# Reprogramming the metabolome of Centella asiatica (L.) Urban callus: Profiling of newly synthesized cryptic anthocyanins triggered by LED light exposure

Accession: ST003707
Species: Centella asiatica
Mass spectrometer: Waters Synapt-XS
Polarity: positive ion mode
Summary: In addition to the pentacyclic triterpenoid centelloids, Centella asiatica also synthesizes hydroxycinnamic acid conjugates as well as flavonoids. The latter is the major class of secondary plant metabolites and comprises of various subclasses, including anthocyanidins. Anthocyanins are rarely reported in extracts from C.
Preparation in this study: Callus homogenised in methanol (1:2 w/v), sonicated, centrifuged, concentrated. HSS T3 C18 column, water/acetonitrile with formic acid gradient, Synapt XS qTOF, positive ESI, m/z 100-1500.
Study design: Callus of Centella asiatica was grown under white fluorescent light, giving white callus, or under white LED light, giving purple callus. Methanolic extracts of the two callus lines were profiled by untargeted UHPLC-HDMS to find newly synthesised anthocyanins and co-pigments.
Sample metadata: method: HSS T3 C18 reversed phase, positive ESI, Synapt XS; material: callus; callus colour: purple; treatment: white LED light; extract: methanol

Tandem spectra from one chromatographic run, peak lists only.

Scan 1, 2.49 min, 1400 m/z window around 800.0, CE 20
{"ions": {"105.027": 57, "109.037": 36, "116.078": 11, "127.048": 100, "128.054": 8, "132.114": 4, "145.060": 74, "146.062": 5, "166.099": 21, "189.034": 6, "189.050": 12, "213.054": 24, "227.119": 42, "228.124": 4, "231.064": 57, "232.070": 8, "232.082": 5, "235.076": 4, "249.079": 72, "250.082": 9, "273.074": 26, "273.107": 4, "277.113": 11, "277.136": 3, "291.083": 4, "295.106": 4, "295.118": 6, "312.154": 10, "317.081": 8, "317.100": 12, "317.116": 9, "333.106": 4, "339.094": 7, "357.097": 6, "357.113": 9, "461.141": 4}}

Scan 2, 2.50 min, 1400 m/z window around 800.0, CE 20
{"ions": {"105.014": 9, "105.027": 47, "109.036": 33, "116.079": 8, "127.048": 100, "128.051": 6, "145.060": 66, "147.040": 6, "159.037": 4, "166.099": 20, "177.051": 4, "189.043": 8, "189.058": 13, "213.054": 33, "227.118": 48, "228.124": 6, "231.063": 67, "232.055": 4, "232.075": 7, "249.078": 66, "250.085": 9, "273.074": 20, "277.106": 8, "277.118": 9, "291.094": 5, "295.122": 5, "312.149": 10, "312.162": 10, "317.075": 5, "317.106": 14, "339.091": 7, "339.105": 6, "339.116": 4, "357.109": 6, "461.127": 4, "461.150": 5}}

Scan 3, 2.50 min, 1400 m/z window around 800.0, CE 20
{"ions": {"105.027": 39, "109.036": 25, "116.079": 6, "127.047": 100, "128.055": 5, "145.061": 44, "146.063": 5, "147.044": 3, "166.097": 15, "189.054": 10, "213.051": 21, "227.087": 4, "227.119": 39, "228.121": 6, "231.063": 57, "232.072": 6, "233.076": 3, "249.077": 57, "250.080": 8, "273.074": 15, "277.108": 9, "277.121": 5, "291.083": 3, "295.108": 5, "295.122": 9, "312.154": 7, "315.103": 3, "317.101": 9, "317.115": 9, "339.098": 6, "357.098": 6, "357.123": 2, "461.120": 3, "461.174": 2, "479.147": 2, "497.153": 2}}

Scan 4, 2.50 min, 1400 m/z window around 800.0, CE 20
{"ions": {"105.027": 56, "109.037": 34, "116.078": 8, "127.047": 100, "128.051": 9, "145.060": 65, "146.061": 7, "147.038": 6, "159.039": 4, "166.100": 16, "189.028": 4, "189.053": 16, "213.052": 30, "227.117": 48, "228.117": 5, "231.065": 76, "232.070": 11, "235.078": 5, "249.079": 79, "250.083": 9, "250.095": 6, "273.077": 23, "274.075": 3, "274.086": 5, "277.112": 16, "291.092": 5, "295.108": 6, "295.129": 6, "312.139": 5, "312.152": 7, "317.104": 14, "339.077": 3, "339.097": 7, "357.106": 7, "461.130": 5, "479.140": 4}}

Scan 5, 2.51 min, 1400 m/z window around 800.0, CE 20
{"ions": {"105.028": 58, "109.037": 35, "116.080": 12, "127.047": 100, "128.052": 9, "132.110": 5, "145.059": 69, "146.069": 5, "147.037": 5, "159.039": 5, "166.098": 15, "189.039": 8, "189.054": 9, "213.051": 29, "227.093": 12, "227.119": 55, "228.112": 4, "228.126": 5, "231.065": 65, "232.070": 8, "249.079": 82, "250.070": 4, "250.088": 7, "273.065": 19, "273.080": 19, "277.116": 11, "291.092": 4, "295.122": 6, "295.137": 6, "312.154": 8, "317.095": 12, "317.111": 15, "339.095": 6, "357.109": 10, "358.106": 4, "461.146": 4}}

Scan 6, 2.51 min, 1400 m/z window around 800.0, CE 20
{"ions": {"105.027": 50, "109.037": 34, "116.071": 6, "116.080": 12, "127.047": 100, "128.052": 9, "132.110": 6, "145.060": 71, "146.067": 5, "166.102": 14, "177.055": 5, "189.048": 14, "189.063": 6, "213.052": 28, "214.051": 4, "227.119": 59, "228.123": 8, "231.061": 74, "232.073": 8, "233.064": 5, "249.079": 66, "250.082": 7, "273.069": 18, "273.083": 19, "277.116": 12, "291.090": 4, "295.111": 7, "295.128": 8, "312.151": 10, "315.090": 5, "317.080": 5, "317.108": 14, "339.094": 11, "357.110": 10, "461.125": 4, "461.156": 5}}

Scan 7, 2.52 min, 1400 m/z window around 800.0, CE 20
{"ions": {"105.027": 44, "109.026": 4, "109.037": 33, "116.076": 8, "127.048": 100, "128.052": 8, "145.059": 56, "147.037": 5, "166.099": 17, "189.052": 13, "213.048": 41, "214.050": 4, "227.119": 72, "228.116": 7, "231.065": 77, "232.056": 5, "232.068": 7, "249.078": 75, "250.074": 6, "250.085": 7, "253.089": 4, "273.059": 13, "273.074": 19, "274.080": 6, "277.113": 12, "291.083": 6, "295.092": 4, "295.121": 11, "312.155": 11, "315.077": 4, "315.097": 4, "317.109": 18, "318.114": 4, "339.098": 6, "357.105": 9, "461.144": 4}}

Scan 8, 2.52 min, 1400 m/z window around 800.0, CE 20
{"ions": {"105.027": 50, "109.037": 30, "116.077": 12, "127.047": 100, "128.051": 7, "145.059": 50, "146.062": 6, "166.098": 15, "177.054": 5, "189.040": 5, "189.054": 14, "213.051": 25, "214.058": 4, "227.119": 60, "228.134": 5, "231.063": 70, "232.053": 4, "232.074": 5, "249.055": 12, "249.079": 77, "250.083": 7, "273.076": 15, "277.110": 11, "277.122": 9, "291.087": 8, "295.109": 5, "295.126": 5, "312.147": 7, "312.162": 6, "317.082": 5, "317.105": 17, "339.095": 7, "357.103": 5, "357.117": 6, "461.120": 4, "461.137": 4}}

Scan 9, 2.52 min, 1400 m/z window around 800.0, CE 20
{"ions": {"105.026": 46, "109.037": 32, "116.081": 8, "127.048": 100, "128.046": 5, "145.059": 50, "147.044": 4, "159.042": 6, "166.100": 15, "177.053": 4, "189.052": 16, "213.052": 27, "227.117": 60, "228.122": 9, "231.058": 52, "231.072": 43, "232.070": 8, "232.082": 5, "233.077": 3, "249.077": 65, "250.081": 6, "250.092": 5, "273.078": 14, "274.078": 4, "277.113": 12, "291.087": 3, "295.120": 5, "312.132": 3, "312.151": 15, "317.070": 4, "317.082": 4, "317.106": 14, "317.129": 6, "339.084": 5, "339.099": 8, "357.106": 8}}

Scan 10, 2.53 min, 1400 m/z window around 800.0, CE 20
{"ions": {"105.026": 43, "109.037": 31, "116.080": 10, "127.049": 100, "128.052": 9, "145.060": 60, "146.062": 6, "147.036": 4, "159.042": 3, "166.098": 11, "189.053": 8, "213.052": 27, "227.119": 62, "228.122": 6, "231.063": 65, "232.065": 10, "235.069": 3, "249.079": 65, "250.077": 7, "273.072": 19, "273.095": 8, "274.073": 3, "277.111": 10, "291.091": 4, "295.105": 5, "295.118": 5, "295.134": 4, "312.149": 7, "312.162": 8, "315.090": 4, "315.101": 4, "317.102": 10, "339.091": 6, "357.100": 6, "357.120": 5, "461.129": 3}}

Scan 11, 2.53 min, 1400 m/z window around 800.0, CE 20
{"ions": {"105.027": 44, "109.037": 31, "116.078": 11, "127.047": 100, "128.053": 4, "145.059": 57, "146.062": 4, "147.041": 4, "159.039": 5, "166.099": 15, "177.056": 4, "189.053": 13, "213.052": 23, "227.119": 60, "228.101": 4, "228.118": 8, "228.133": 4, "231.063": 63, "232.070": 5, "249.080": 66, "250.082": 8, "273.054": 9, "273.080": 27, "274.072": 3, "277.113": 11, "291.085": 4, "295.120": 7, "312.158": 11, "315.094": 4, "317.078": 5, "317.104": 20, "317.129": 5, "318.089": 4, "339.094": 7, "357.114": 7, "461.121": 5}}

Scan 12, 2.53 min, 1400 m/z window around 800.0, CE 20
{"ions": {"105.026": 51, "109.036": 33, "116.077": 9, "127.048": 100, "128.050": 5, "145.059": 54, "147.039": 6, "147.047": 4, "166.098": 12, "187.071": 4, "189.051": 12, "213.048": 31, "227.118": 74, "228.113": 7, "228.129": 6, "231.063": 63, "231.077": 40, "232.058": 5, "232.062": 7, "232.079": 5, "249.053": 13, "249.077": 63, "250.081": 10, "253.080": 4, "273.071": 18, "273.089": 10, "277.112": 15, "295.122": 10, "312.149": 12, "315.090": 4, "317.067": 4, "317.085": 8, "317.105": 15, "339.093": 8, "357.108": 10, "461.134": 4}}
